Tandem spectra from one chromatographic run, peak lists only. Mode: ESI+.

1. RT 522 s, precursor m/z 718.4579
MZ <- c(195.0047, 486.2847, 519.2651, 523.4744, 546.3038, 551.5161, 606.3381, 658.4350, 659.4377, 718.4551)
int <- c(59, 8, 10, 11, 15, 7, 7, 22, 8, 100)

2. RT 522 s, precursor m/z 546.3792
MZ <- c(209.1057, 217.1262, 258.1396, 377.1990, 432.2395, 434.2557, 437.2089, 481.2544, 544.3687, 546.3799)
int <- c(19, 18, 16, 19, 18, 36, 20, 25, 18, 100)

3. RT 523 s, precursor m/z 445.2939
MZ <- c(172.0973, 184.8912, 207.0365, 277.1083, 326.1654, 333.1689, 389.2295, 390.2318, 443.3195, 445.2956)
int <- c(11, 9, 10, 12, 9, 9, 13, 17, 18, 100)

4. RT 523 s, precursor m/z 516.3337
MZ <- c(202.1194, 247.1009, 248.1307, 251.0479, 307.1114, 363.1692, 404.2028, 419.2373, 456.3113, 516.3287)
int <- c(29, 33, 77, 59, 67, 100, 38, 35, 30, 92)

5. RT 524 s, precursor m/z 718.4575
MZ <- c(195.0052, 486.2906, 523.4705, 546.3049, 546.4664, 598.4156, 658.4346, 659.4340, 715.4565, 718.4570)
int <- c(70, 10, 10, 18, 9, 12, 24, 14, 11, 100)

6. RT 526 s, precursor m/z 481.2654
MZ <- c(225.1518, 247.3003, 272.1693, 313.1487, 360.9551, 418.2047, 435.2644, 479.2462, 479.3294, 481.2649)
int <- c(6, 5, 6, 5, 5, 8, 9, 7, 12, 100)

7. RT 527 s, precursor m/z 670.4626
MZ <- c(117.0919, 332.1880, 343.2059, 361.2045, 421.2590, 447.3020, 463.3027, 505.3378, 564.3863, 670.4645)
int <- c(6, 5, 13, 5, 6, 6, 4, 5, 5, 100)

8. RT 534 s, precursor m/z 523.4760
MZ <- c(95.0873, 184.8889, 237.0714, 251.0431, 264.1228, 307.1148, 364.1711, 520.2701, 521.2614, 523.4802)
int <- c(46, 63, 41, 43, 52, 70, 41, 72, 53, 100)

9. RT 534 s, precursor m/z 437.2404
MZ <- c(109.1056, 139.0774, 158.0862, 184.8913, 220.8495, 346.3147, 391.2787, 435.2301, 435.3344, 437.2419)
int <- c(11, 8, 11, 8, 8, 8, 11, 10, 8, 100)

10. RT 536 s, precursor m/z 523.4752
MZ <- c(89.0612, 95.0891, 105.0715, 140.9044, 145.0184, 172.0965, 284.8085, 307.1134, 520.2645, 523.4761)
int <- c(29, 44, 27, 25, 26, 27, 28, 25, 27, 100)

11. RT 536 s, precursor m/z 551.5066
MZ <- c(81.0733, 95.0856, 97.1023, 109.1040, 117.0992, 172.1005, 254.0981, 277.1664, 481.2791, 551.5046)
int <- c(22, 47, 23, 43, 22, 18, 30, 22, 25, 100)

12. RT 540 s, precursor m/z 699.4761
MZ <- c(233.1792, 313.2047, 320.1516, 445.2682, 523.2678, 524.4758, 525.4821, 563.3778, 697.3912, 699.4742)
int <- c(6, 7, 6, 6, 5, 18, 7, 5, 5, 100)

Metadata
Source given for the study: environmental samples
Acquired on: maXis
Preparation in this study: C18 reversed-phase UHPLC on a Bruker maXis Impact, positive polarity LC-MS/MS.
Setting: cave
Material: bacterial isolate
Study: Cave Bacteria Metabolic Profiling
Repository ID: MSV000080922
